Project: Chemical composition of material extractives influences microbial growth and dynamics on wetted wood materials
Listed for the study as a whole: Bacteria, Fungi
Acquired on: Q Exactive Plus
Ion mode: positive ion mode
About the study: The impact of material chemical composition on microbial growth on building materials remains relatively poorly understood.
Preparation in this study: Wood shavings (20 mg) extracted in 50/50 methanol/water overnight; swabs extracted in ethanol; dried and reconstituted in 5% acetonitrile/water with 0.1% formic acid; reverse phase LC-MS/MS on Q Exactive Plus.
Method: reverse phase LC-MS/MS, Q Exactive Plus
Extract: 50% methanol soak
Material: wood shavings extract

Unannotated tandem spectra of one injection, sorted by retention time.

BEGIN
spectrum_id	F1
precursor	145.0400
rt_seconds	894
peak_mz,INTENSITY
60.986,33
62.929,159
63.004,31
72.009,42
78.997,27
81.014,29
84.960,260
100.076,68
103.955,1000
104.009,613
121.966,369
122.019,595
131.962,81
136.035,47
END

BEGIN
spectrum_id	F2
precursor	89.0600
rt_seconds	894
peak_mz,INTENSITY
70.065,1000
72.044,602
72.081,676
72.937,581
END

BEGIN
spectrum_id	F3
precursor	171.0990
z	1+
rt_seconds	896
peak_mz,INTENSITY
70.958,48
71.929,41
72.937,145
88.932,36
88.952,63
89.071,37
89.940,242
96.961,53
99.948,41
107.950,38
112.956,195
113.964,59
128.951,364
129.960,86
130.008,130
130.966,1000
148.977,68
171.099,146
END

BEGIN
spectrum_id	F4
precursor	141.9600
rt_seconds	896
peak_mz,INTENSITY
56.942,76
56.965,90
60.044,25
61.007,729
70.013,1000
72.937,68
79.018,431
88.023,48
97.969,57
100.956,43
101.054,21
102.013,94
113.964,227
END

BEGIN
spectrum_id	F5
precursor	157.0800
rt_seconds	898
peak_mz,INTENSITY
56.965,200
69.070,28
72.937,121
73.937,29
74.938,106
78.997,139
97.065,28
97.953,21
102.091,75
106.992,154
111.968,100
113.964,190
114.965,75
115.964,595
126.955,68
139.075,21
139.111,22
157.083,1000
END

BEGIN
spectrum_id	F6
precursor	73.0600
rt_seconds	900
peak_mz,INTENSITY
60.407,974
70.134,1000
END
